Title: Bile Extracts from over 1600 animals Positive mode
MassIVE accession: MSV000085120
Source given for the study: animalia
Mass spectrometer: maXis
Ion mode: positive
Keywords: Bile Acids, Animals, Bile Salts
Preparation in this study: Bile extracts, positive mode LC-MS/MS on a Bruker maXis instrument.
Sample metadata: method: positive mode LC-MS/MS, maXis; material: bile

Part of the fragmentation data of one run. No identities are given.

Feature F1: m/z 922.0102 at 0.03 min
> 241.028, 4
> 260.988, 4
> 301.136, 5
> 644.987, 4
> 922.021, 100

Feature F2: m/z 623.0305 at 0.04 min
> 289.944, 8
> 290.927, 7
> 291.936, 5
> 329.956, 5
> 331.953, 13
> 351.959, 11
> 352.945, 6
> 393.970, 25
> 413.972, 16
> 415.971, 19
> 455.988, 24
> 457.987, 8
> 475.992, 27
> 477.988, 40
> 540.005, 100
> 541.011, 13
> 558.014, 35
> 623.032, 96

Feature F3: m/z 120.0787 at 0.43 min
> 102.050, 8
> 103.052, 100
> 104.055, 27
> 117.059, 9
> 118.065, 6
> 120.079, 17

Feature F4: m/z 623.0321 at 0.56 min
> 269.945, 6
> 290.929, 5
> 291.936, 5
> 331.952, 14
> 351.958, 11
> 353.957, 6
> 393.970, 23
> 413.978, 19
> 415.972, 16
> 455.986, 19
> 457.984, 7
> 475.991, 22
> 477.988, 40
> 478.974, 6
> 540.006, 100
> 541.010, 8
> 558.017, 35
> 623.029, 100

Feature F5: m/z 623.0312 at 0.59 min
> 245.938, 7
> 269.937, 7
> 289.942, 7
> 329.953, 7
> 331.955, 14
> 351.959, 9
> 373.965, 6
> 393.972, 22
> 413.978, 15
> 415.971, 17
> 455.988, 22
> 457.978, 6
> 475.993, 23
> 477.989, 43
> 540.004, 100
> 541.009, 10
> 558.016, 33
> 623.032, 96

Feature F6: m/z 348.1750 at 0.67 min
> 132.039, 7
> 141.105, 26
> 142.095, 8
> 146.057, 18
> 152.071, 8
> 156.100, 20
> 158.065, 16
> 166.094, 8
> 173.072, 8
> 173.101, 10
> 174.051, 8
> 183.109, 15
> 184.096, 16
> 201.122, 100
> 202.121, 10
> 215.146, 8
> 216.092, 8
> 217.071, 9

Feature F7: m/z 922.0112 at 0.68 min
> 145.059, 5
> 175.120, 8
> 188.112, 6
> 217.103, 5
> 268.122, 5
> 298.153, 4
> 467.485, 5
> 508.256, 5
> 511.208, 4
> 556.169, 5
> 621.953, 5
> 622.028, 11
> 677.925, 5
> 790.014, 5
> 922.016, 100

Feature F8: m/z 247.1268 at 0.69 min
> 98.022, 8
> 101.063, 5
> 110.021, 49
> 113.103, 25
> 115.051, 6
> 120.080, 8
> 124.037, 11
> 132.100, 21
> 138.089, 13
> 141.100, 100
> 142.106, 10
> 156.102, 10
> 166.084, 17
> 183.094, 7
> 183.114, 8
> 187.104, 9
> 201.118, 20
> 212.093, 13

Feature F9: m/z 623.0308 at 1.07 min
> 289.939, 6
> 291.940, 5
> 331.950, 10
> 351.957, 10
> 353.953, 5
> 373.965, 5
> 393.970, 19
> 413.979, 15
> 415.970, 13
> 455.989, 23
> 457.986, 6
> 475.993, 20
> 477.992, 40
> 478.986, 5
> 540.007, 100
> 541.009, 11
> 558.017, 32
> 623.033, 90

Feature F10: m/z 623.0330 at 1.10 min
> 289.944, 8
> 290.919, 5
> 291.937, 6
> 331.953, 12
> 351.959, 10
> 353.953, 6
> 393.970, 24
> 413.978, 14
> 415.972, 14
> 455.986, 19
> 457.978, 6
> 475.995, 23
> 477.990, 42
> 478.988, 6
> 540.006, 100
> 541.010, 11
> 558.018, 40
> 623.032, 90

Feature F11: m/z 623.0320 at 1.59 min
> 289.942, 7
> 331.951, 13
> 351.957, 9
> 353.954, 5
> 373.961, 5
> 393.969, 25
> 395.965, 7
> 413.977, 16
> 415.971, 16
> 455.984, 19
> 457.986, 7
> 475.993, 23
> 477.990, 41
> 478.991, 5
> 540.006, 100
> 541.005, 13
> 558.018, 35
> 623.031, 87

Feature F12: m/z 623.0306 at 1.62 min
> 289.941, 9
> 291.936, 5
> 331.952, 16
> 351.957, 12
> 353.956, 5
> 393.970, 27
> 395.964, 5
> 413.978, 15
> 415.974, 14
> 455.983, 20
> 457.981, 5
> 475.992, 26
> 477.987, 46
> 478.985, 6
> 540.005, 100
> 541.009, 13
> 558.015, 36
> 623.033, 91

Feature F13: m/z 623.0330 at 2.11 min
> 204.973, 6
> 287.947, 5
> 289.940, 6
> 329.958, 5
> 331.953, 13
> 351.958, 7
> 393.971, 23
> 395.966, 5
> 413.976, 14
> 415.972, 15
> 455.989, 17
> 457.982, 6
> 475.995, 18
> 477.984, 33
> 540.005, 100
> 541.004, 11
> 558.019, 30
> 623.030, 79

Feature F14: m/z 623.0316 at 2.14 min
> 289.943, 7
> 331.952, 13
> 333.950, 5
> 351.958, 9
> 373.966, 6
> 393.970, 25
> 395.965, 6
> 413.979, 15
> 415.971, 16
> 455.986, 26
> 457.981, 9
> 475.992, 26
> 477.989, 41
> 478.993, 6
> 540.005, 100
> 541.010, 11
> 558.018, 36
> 623.028, 87

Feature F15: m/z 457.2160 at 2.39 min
> 129.098, 14
> 143.045, 12
> 147.111, 10
> 185.053, 41
> 185.093, 10
> 203.066, 20
> 212.097, 12
> 213.085, 29
> 226.158, 12
> 229.154, 10
> 231.060, 33
> 244.164, 100
> 245.155, 11
> 310.093, 10
> 326.149, 10
> 326.172, 11
> 357.248, 15
> 378.167, 9

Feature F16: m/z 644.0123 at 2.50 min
> 129.098, 5
> 185.058, 5
> 185.089, 12
> 186.087, 4
> 195.040, 5
> 202.076, 12
> 205.077, 10
> 212.064, 6
> 213.049, 8
> 213.084, 36
> 214.098, 6
> 230.077, 54
> 231.076, 17
> 298.127, 7
> 302.133, 100
> 303.135, 12
> 343.153, 7
> 415.217, 7

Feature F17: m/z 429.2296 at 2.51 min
> 132.102, 16
> 141.099, 40
> 169.095, 56
> 170.092, 8
> 171.120, 10
> 197.123, 31
> 199.106, 77
> 201.076, 13
> 227.100, 100
> 228.084, 9
> 228.105, 11
> 229.151, 13
> 243.070, 9
> 243.135, 47
> 261.141, 16
> 298.135, 18
> 337.194, 9
> 358.195, 40

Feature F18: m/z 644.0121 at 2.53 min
> 129.100, 5
> 157.063, 4
> 185.058, 11
> 185.091, 13
> 202.077, 4
> 212.073, 4
> 213.056, 6
> 213.084, 29
> 229.105, 4
> 229.162, 4
> 230.077, 71
> 302.061, 5
> 302.134, 100
> 303.128, 7
> 343.164, 4
> 582.026, 4
> 602.023, 5
> 644.005, 8

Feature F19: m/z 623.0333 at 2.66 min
> 287.950, 6
> 289.943, 8
> 290.926, 5
> 331.951, 13
> 351.962, 10
> 391.972, 5
> 393.969, 23
> 413.976, 15
> 415.972, 18
> 455.987, 21
> 457.981, 7
> 475.993, 26
> 477.989, 45
> 478.986, 5
> 540.005, 100
> 541.011, 13
> 558.017, 38
> 623.034, 97

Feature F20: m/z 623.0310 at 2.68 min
> 287.949, 6
> 289.941, 9
> 331.952, 13
> 351.961, 10
> 352.944, 5
> 353.957, 6
> 393.969, 31
> 413.975, 15
> 415.977, 12
> 455.988, 22
> 457.978, 6
> 475.994, 27
> 477.985, 36
> 478.984, 6
> 540.006, 100
> 541.010, 15
> 558.015, 36
> 623.032, 86

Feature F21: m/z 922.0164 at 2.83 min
> 102.049, 4
> 171.115, 4
> 213.104, 4
> 244.132, 3
> 245.078, 4
> 261.113, 4
> 272.155, 4
> 299.096, 15
> 301.061, 10
> 302.209, 4
> 322.114, 3
> 370.126, 4
> 491.600, 4
> 643.146, 4
> 644.013, 5
> 717.192, 4
> 789.963, 4
> 922.003, 100

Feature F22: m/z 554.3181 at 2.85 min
> 166.090, 5
> 181.095, 9
> 183.144, 18
> 199.066, 4
> 199.107, 12
> 209.087, 10
> 211.141, 18
> 215.138, 100
> 216.140, 13
> 217.149, 4
> 227.101, 26
> 228.107, 3
> 229.151, 3
> 230.115, 8
> 340.184, 11
> 341.186, 3
> 344.179, 5
> 441.228, 7

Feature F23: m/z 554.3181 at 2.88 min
> 121.023, 8
> 167.076, 7
> 169.100, 10
> 181.109, 7
> 183.147, 24
> 199.107, 25
> 200.137, 7
> 201.125, 7
> 211.143, 27
> 213.081, 8
> 215.138, 100
> 216.142, 8
> 227.103, 18
> 228.111, 8
> 229.105, 7
> 235.090, 7
> 324.144, 10
> 441.234, 10

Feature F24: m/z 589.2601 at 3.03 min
> 157.089, 12
> 166.084, 7
> 185.089, 12
> 195.079, 7
> 201.124, 8
> 212.097, 11
> 217.134, 7
> 240.064, 7
> 240.097, 18
> 263.137, 100
> 264.138, 25
> 286.153, 6
> 309.118, 7
> 310.109, 8
> 327.130, 11
> 350.175, 19
> 361.162, 6
> 378.167, 6

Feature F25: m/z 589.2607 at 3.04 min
> 120.075, 4
> 157.096, 10
> 185.092, 5
> 212.102, 7
> 215.134, 5
> 218.133, 4
> 229.114, 4
> 240.096, 27
> 245.108, 5
> 263.072, 4
> 263.138, 100
> 264.142, 14
> 292.089, 5
> 309.126, 5
> 310.088, 4
> 327.126, 9
> 350.171, 17
> 361.145, 8

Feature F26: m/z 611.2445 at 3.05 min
> 110.069, 11
> 129.104, 12
> 141.096, 12
> 213.089, 10
> 215.129, 14
> 229.149, 12
> 245.045, 9
> 255.140, 16
> 321.120, 16
> 367.124, 13
> 434.149, 12
> 446.162, 11
> 464.096, 11
> 464.172, 64
> 465.181, 16
> 581.232, 9
> 582.205, 10
> 611.251, 100

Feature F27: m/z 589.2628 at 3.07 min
> 129.065, 9
> 157.096, 17
> 185.092, 12
> 195.078, 6
> 199.066, 6
> 212.105, 6
> 215.132, 6
> 217.132, 7
> 222.088, 7
> 227.061, 6
> 240.096, 25
> 263.136, 100
> 264.142, 14
> 265.131, 8
> 292.094, 6
> 310.100, 7
> 327.133, 12
> 350.168, 8

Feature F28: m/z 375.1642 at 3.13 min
> 120.061, 8
> 120.077, 9
> 143.062, 9
> 161.070, 13
> 188.075, 8
> 189.073, 9
> 200.079, 13
> 211.148, 9
> 256.087, 17
> 256.144, 100
> 257.121, 9
> 257.146, 22
> 258.148, 10
> 263.138, 20
> 283.154, 18
> 302.147, 28
> 312.135, 8
> 329.162, 11

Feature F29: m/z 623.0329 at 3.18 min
> 269.936, 5
> 289.944, 7
> 291.937, 4
> 331.954, 16
> 351.956, 10
> 353.958, 7
> 393.971, 22
> 395.968, 5
> 413.978, 14
> 415.969, 14
> 455.988, 22
> 457.979, 5
> 475.996, 23
> 477.989, 39
> 540.007, 100
> 541.010, 10
> 558.016, 32
> 623.032, 94

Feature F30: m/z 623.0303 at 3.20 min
> 269.933, 6
> 289.943, 7
> 291.941, 6
> 331.949, 16
> 351.957, 8
> 373.962, 6
> 393.969, 24
> 395.966, 5
> 413.973, 16
> 415.973, 13
> 455.988, 22
> 457.981, 8
> 475.995, 25
> 477.988, 41
> 540.007, 100
> 541.003, 11
> 558.014, 33
> 623.032, 89

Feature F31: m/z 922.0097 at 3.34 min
> 129.102, 100
> 215.968, 70
> 284.148, 84
> 299.099, 70
> 301.159, 88
> 345.223, 88
> 393.215, 70
> 415.220, 85
> 592.305, 77
> 622.046, 69
> 710.265, 80
> 880.435, 68

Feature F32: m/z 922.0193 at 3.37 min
> 129.101, 3
> 175.025, 4
> 201.133, 4
> 203.089, 3
> 215.132, 6
> 219.095, 4
> 233.138, 4
> 354.140, 5
> 369.201, 4
> 490.157, 3
> 491.176, 4
> 528.321, 4
> 563.173, 4
> 642.157, 3
> 714.347, 4
> 728.244, 3
> 789.948, 4
> 922.007, 100

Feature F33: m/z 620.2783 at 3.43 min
> 289.940, 9
> 290.923, 5
> 331.954, 11
> 333.954, 4
> 351.955, 8
> 352.945, 5
> 353.953, 7
> 393.972, 23
> 395.960, 4
> 413.978, 13
> 415.973, 15
> 455.986, 18
> 457.985, 7
> 475.992, 21
> 477.990, 36
> 540.007, 100
> 541.008, 10
> 558.016, 29

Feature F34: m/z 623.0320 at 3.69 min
> 204.971, 6
> 289.940, 12
> 290.929, 6
> 331.953, 14
> 333.947, 7
> 351.960, 11
> 393.969, 25
> 395.964, 7
> 413.978, 23
> 415.969, 15
> 455.988, 18
> 457.987, 8
> 475.994, 25
> 477.990, 45
> 540.005, 100
> 541.009, 14
> 558.016, 38
> 623.031, 95

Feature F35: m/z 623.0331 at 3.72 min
> 289.940, 7
> 291.935, 5
> 331.953, 13
> 351.957, 7
> 352.948, 5
> 353.954, 6
> 393.971, 25
> 395.955, 5
> 413.975, 13
> 415.971, 14
> 455.986, 21
> 457.987, 8
> 475.996, 25
> 477.990, 42
> 540.005, 100
> 541.006, 13
> 558.014, 36
> 623.032, 83

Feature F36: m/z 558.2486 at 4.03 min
> 120.080, 3
> 169.052, 2
> 196.152, 2
> 209.091, 2
> 252.184, 2
> 283.086, 2
> 322.069, 3
> 363.207, 2
> 378.157, 2
> 442.172, 2
> 502.189, 2
> 504.226, 2
> 521.247, 2
> 537.225, 2
> 540.234, 2
> 553.218, 2
> 556.233, 4
> 558.244, 100

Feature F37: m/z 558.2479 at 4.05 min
> 110.092, 5
> 145.099, 6
> 152.063, 6
> 187.078, 5
> 201.038, 6
> 244.152, 9
> 270.188, 7
> 341.167, 6
> 364.115, 8
> 366.982, 5
> 424.228, 7
> 460.257, 6
> 558.247, 100

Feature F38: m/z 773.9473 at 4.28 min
> 319.241, 3
> 337.251, 17
> 338.251, 5
> 462.265, 100
> 463.269, 28
> 464.266, 9
> 480.275, 40
> 481.279, 12
> 482.279, 4
> 498.287, 26
> 499.290, 7
> 516.295, 9
> 517.302, 3

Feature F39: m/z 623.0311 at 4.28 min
> 289.943, 7
> 291.937, 5
> 331.954, 12
> 351.961, 8
> 353.953, 4
> 393.969, 22
> 413.977, 15
> 415.970, 14
> 455.984, 20
> 457.980, 6
> 475.990, 21
> 477.989, 41
> 478.984, 5
> 540.005, 99
> 541.008, 12
> 558.017, 33
> 559.020, 4
> 623.031, 100

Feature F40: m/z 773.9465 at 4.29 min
> 319.240, 3
> 337.250, 17
> 338.255, 4
> 462.265, 100
> 463.269, 32
> 464.268, 10
> 480.276, 39
> 481.278, 11
> 482.277, 4
> 498.287, 24
> 499.292, 8
> 516.298, 9

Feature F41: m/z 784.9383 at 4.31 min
> 319.239, 4
> 337.249, 18
> 413.258, 7
> 462.265, 93
> 463.268, 25
> 464.265, 7
> 480.271, 30
> 481.283, 12
> 498.287, 18
> 499.281, 6
> 502.258, 13
> 516.299, 8
> 520.270, 22
> 521.279, 6
> 538.207, 9
> 538.280, 100
> 539.284, 34
> 540.280, 7

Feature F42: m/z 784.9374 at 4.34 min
> 184.067, 9
> 337.203, 7
> 337.256, 17
> 338.249, 8
> 395.247, 7
> 413.260, 12
> 462.264, 96
> 463.261, 38
> 480.277, 42
> 481.288, 12
> 498.278, 22
> 499.301, 6
> 502.262, 9
> 516.298, 13
> 520.268, 23
> 538.283, 100
> 539.290, 33
> 540.275, 16

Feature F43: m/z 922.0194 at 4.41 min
> 120.081, 7
> 375.208, 5
> 462.265, 7
> 511.379, 6
> 538.281, 6
> 542.242, 8
> 554.250, 10
> 557.267, 6
> 560.267, 12
> 754.170, 7
> 922.015, 100

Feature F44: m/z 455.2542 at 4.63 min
> 100.066, 3
> 130.062, 5
> 131.064, 4
> 131.079, 3
> 146.060, 12
> 158.039, 7
> 158.063, 20
> 203.140, 6
> 219.130, 10
> 219.173, 100
> 220.177, 11
> 237.078, 4
> 417.263, 4

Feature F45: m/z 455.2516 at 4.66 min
> 100.075, 5
> 146.060, 15
> 158.060, 21
> 159.034, 6
> 159.054, 6
> 203.139, 6
> 219.171, 100
> 220.186, 15
> 237.088, 8
> 243.086, 5
> 415.100, 5

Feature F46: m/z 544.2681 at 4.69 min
> 197.122, 1
> 249.164, 1
> 258.967, 1
> 305.038, 1
> 327.235, 1
> 346.088, 1
> 508.249, 1
> 524.235, 2
> 526.242, 3
> 538.262, 2
> 539.235, 1
> 541.229, 2
> 541.257, 2
> 542.208, 1
> 542.244, 4
> 544.266, 100

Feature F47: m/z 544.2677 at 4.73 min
> 120.063, 1
> 126.014, 5
> 133.057, 2
> 201.166, 2
> 227.191, 2
> 241.178, 2
> 307.968, 2
> 332.170, 2
> 490.264, 5
> 490.299, 5
> 491.295, 2
> 521.269, 2
> 526.211, 2
> 526.258, 2
> 527.211, 2
> 538.228, 2
> 542.231, 4
> 544.266, 100

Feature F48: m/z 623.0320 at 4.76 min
> 125.987, 7
> 204.972, 6
> 289.943, 11
> 329.962, 6
> 331.953, 15
> 351.957, 11
> 373.956, 5
> 393.971, 36
> 413.973, 15
> 415.970, 14
> 455.986, 24
> 457.983, 8
> 475.995, 27
> 477.989, 41
> 540.008, 100
> 541.010, 13
> 558.018, 41
> 623.033, 85

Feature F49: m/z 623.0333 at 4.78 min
> 125.990, 7
> 289.940, 9
> 331.950, 12
> 351.959, 11
> 353.950, 7
> 373.962, 7
> 393.969, 24
> 413.978, 18
> 415.973, 18
> 455.988, 25
> 457.981, 8
> 475.992, 30
> 477.990, 43
> 478.989, 7
> 540.007, 100
> 541.012, 11
> 558.023, 34
> 623.031, 88

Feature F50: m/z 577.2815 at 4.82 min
> 142.935, 25
> 145.102, 6
> 175.036, 5
> 185.085, 6
> 279.220, 6
> 295.025, 7
> 303.124, 6
> 399.249, 6
> 453.303, 6
> 461.293, 8
> 524.268, 8
> 525.266, 7
> 538.233, 7
> 538.265, 10
> 542.290, 8
> 577.276, 100

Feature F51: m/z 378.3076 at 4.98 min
> 95.062, 5
> 195.110, 3
> 240.261, 7
> 292.265, 3
> 305.290, 100
> 306.295, 24
> 317.303, 5
> 331.203, 3
> 332.299, 48
> 333.249, 4
> 333.289, 10
> 333.313, 8
> 334.314, 25
> 335.147, 4
> 335.329, 4
> 343.263, 4
> 361.274, 4
> 378.305, 41

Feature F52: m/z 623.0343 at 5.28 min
> 287.951, 6
> 289.940, 8
> 329.959, 6
> 331.953, 14
> 351.963, 8
> 353.955, 6
> 393.966, 25
> 413.977, 16
> 415.974, 13
> 455.986, 19
> 457.978, 5
> 475.992, 26
> 477.991, 42
> 478.987, 6
> 540.007, 100
> 541.009, 15
> 558.014, 29
> 623.032, 85

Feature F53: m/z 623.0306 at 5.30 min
> 287.946, 8
> 289.941, 8
> 290.931, 6
> 291.934, 7
> 331.954, 17
> 351.956, 10
> 353.958, 7
> 393.969, 32
> 413.976, 15
> 415.963, 9
> 455.984, 20
> 457.975, 9
> 475.994, 21
> 477.990, 50
> 540.006, 96
> 541.003, 15
> 558.017, 34
> 623.034, 100

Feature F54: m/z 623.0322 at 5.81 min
> 287.946, 5
> 289.943, 8
> 291.941, 5
> 292.927, 5
> 331.951, 11
> 351.959, 11
> 353.960, 7
> 393.968, 21
> 413.977, 11
> 415.966, 9
> 455.987, 20
> 457.980, 7
> 475.993, 21
> 477.989, 36
> 540.006, 100
> 541.011, 10
> 558.016, 28
> 623.035, 82

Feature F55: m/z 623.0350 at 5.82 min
> 287.947, 8
> 289.944, 11
> 331.933, 12
> 331.956, 10
> 333.949, 7
> 351.959, 11
> 393.967, 31
> 413.972, 19
> 415.972, 13
> 455.987, 26
> 457.984, 7
> 475.991, 26
> 477.988, 45
> 478.991, 8
> 540.006, 100
> 541.007, 12
> 558.021, 32
> 623.031, 92

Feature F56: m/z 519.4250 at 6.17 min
> 104.103, 18
> 105.092, 4
> 124.998, 7
> 184.072, 100
> 185.081, 4
> 333.320, 12
> 334.317, 6
> 339.278, 5
> 343.302, 7
> 345.323, 10
> 360.345, 15
> 371.265, 4
> 371.301, 7
> 372.302, 8
> 459.245, 4
> 460.231, 6
> 502.404, 4
> 519.429, 5

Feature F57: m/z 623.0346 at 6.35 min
> 125.990, 9
> 289.944, 7
> 331.957, 13
> 333.949, 7
> 351.949, 9
> 373.966, 5
> 393.967, 23
> 395.964, 5
> 413.973, 10
> 415.969, 16
> 455.986, 17
> 457.987, 10
> 475.991, 23
> 477.990, 51
> 540.009, 98
> 541.000, 10
> 558.017, 28
> 623.028, 100

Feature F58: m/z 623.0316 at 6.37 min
> 289.943, 9
> 291.939, 5
> 331.953, 13
> 351.961, 10
> 353.958, 7
> 373.964, 6
> 393.962, 18
> 413.972, 9
> 415.974, 8
> 455.983, 16
> 457.982, 6
> 475.993, 16
> 477.987, 33
> 539.916, 6
> 540.005, 83
> 541.012, 11
> 558.018, 24
> 623.031, 100

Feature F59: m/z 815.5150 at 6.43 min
> 158.964, 1
> 177.007, 1
> 184.072, 9
> 185.081, 1
> 251.915, 1
> 291.240, 1
> 330.893, 1
> 428.879, 1
> 487.277, 2
> 546.291, 1
> 546.328, 1
> 746.453, 1
> 815.511, 100

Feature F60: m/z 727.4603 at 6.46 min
> 146.977, 1
> 184.070, 1
> 247.213, 1
> 542.491, 2
> 543.494, 1
> 666.497, 1
> 727.460, 100

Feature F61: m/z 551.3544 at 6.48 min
> 104.104, 2
> 124.996, 1
> 155.067, 1
> 171.064, 1
> 184.071, 16
> 185.076, 1
> 188.063, 1
> 199.095, 1
> 215.090, 1
> 258.109, 1
> 287.149, 1
> 425.213, 1
> 465.245, 1
> 532.367, 1
> 551.353, 100

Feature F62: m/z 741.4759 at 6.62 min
> 104.103, 17
> 184.039, 24
> 184.071, 100
> 277.169, 17
> 358.981, 22
> 359.021, 19
> 404.817, 18
> 428.059, 19

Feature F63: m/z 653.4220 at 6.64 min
> 135.001, 4
> 184.070, 14
> 200.947, 2
> 277.970, 3
> 479.335, 3
> 553.303, 3
> 582.486, 2
> 634.925, 2
> 653.423, 100

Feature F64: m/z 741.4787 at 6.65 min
> 110.093, 6
> 124.998, 5
> 163.115, 5
> 184.022, 5
> 184.068, 26
> 300.936, 5
> 433.042, 6
> 741.475, 100

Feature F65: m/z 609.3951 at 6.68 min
> 120.081, 3
> 127.033, 3
> 134.003, 3
> 184.073, 4
> 200.929, 3
> 232.070, 3
> 243.115, 3
> 262.123, 3
> 361.995, 3
> 609.397, 100

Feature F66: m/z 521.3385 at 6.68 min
> 104.107, 5
> 110.034, 3
> 124.996, 3
> 127.031, 5
> 139.121, 3
> 146.977, 3
> 184.027, 4
> 184.071, 24
> 250.175, 3
> 347.203, 3
> 405.879, 3
> 419.301, 4
> 459.253, 3
> 506.368, 4
> 518.361, 3
> 521.340, 100

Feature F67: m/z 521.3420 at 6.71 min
> 104.102, 5
> 127.036, 4
> 184.071, 23
> 194.933, 2
> 215.074, 2
> 313.175, 2
> 331.212, 2
> 381.166, 3
> 421.222, 3
> 519.353, 3
> 521.343, 100

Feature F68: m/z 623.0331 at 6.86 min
> 125.986, 8
> 274.929, 6
> 289.941, 10
> 290.907, 6
> 331.955, 15
> 333.940, 8
> 351.960, 12
> 353.955, 8
> 393.969, 29
> 413.976, 18
> 415.967, 18
> 455.986, 31
> 475.995, 30
> 477.993, 46
> 540.007, 95
> 540.996, 13
> 558.013, 34
> 623.031, 100

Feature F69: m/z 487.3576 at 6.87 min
> 102.090, 4
> 136.025, 3
> 228.232, 3
> 376.217, 3
> 487.353, 100

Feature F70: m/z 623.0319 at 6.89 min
> 204.974, 7
> 274.931, 7
> 287.940, 6
> 331.948, 13
> 333.952, 7
> 351.956, 11
> 353.958, 7
> 393.968, 19
> 413.967, 11
> 415.974, 13
> 455.990, 13
> 457.984, 8
> 475.992, 25
> 477.986, 32
> 540.006, 100
> 541.006, 15
> 558.016, 42
> 623.030, 87

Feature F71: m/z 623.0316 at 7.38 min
> 289.946, 10
> 290.923, 11
> 331.955, 9
> 333.949, 9
> 351.959, 14
> 353.949, 8
> 393.966, 18
> 413.972, 16
> 415.977, 20
> 455.981, 15
> 457.986, 9
> 475.993, 21
> 477.989, 43
> 539.892, 7
> 540.004, 87
> 540.995, 12
> 558.015, 35
> 623.032, 100

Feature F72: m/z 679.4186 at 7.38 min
> 135.002, 5
> 149.017, 2
> 184.073, 21
> 200.947, 8
> 219.175, 4
> 313.195, 2
> 335.222, 3
> 349.186, 2
> 375.235, 4
> 622.046, 4
> 679.420, 100

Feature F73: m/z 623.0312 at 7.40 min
> 287.943, 7
> 289.938, 9
> 291.935, 7
> 331.954, 15
> 351.952, 10
> 353.956, 6
> 373.964, 7
> 393.967, 16
> 413.970, 17
> 415.973, 19
> 455.986, 29
> 475.991, 28
> 477.988, 39
> 540.007, 100
> 541.001, 15
> 557.933, 6
> 558.018, 27
> 623.031, 76

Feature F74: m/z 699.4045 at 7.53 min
> 105.112, 6
> 135.002, 5
> 158.953, 6
> 184.074, 100
> 226.959, 8
> 302.205, 9
> 365.302, 5
> 504.718, 5
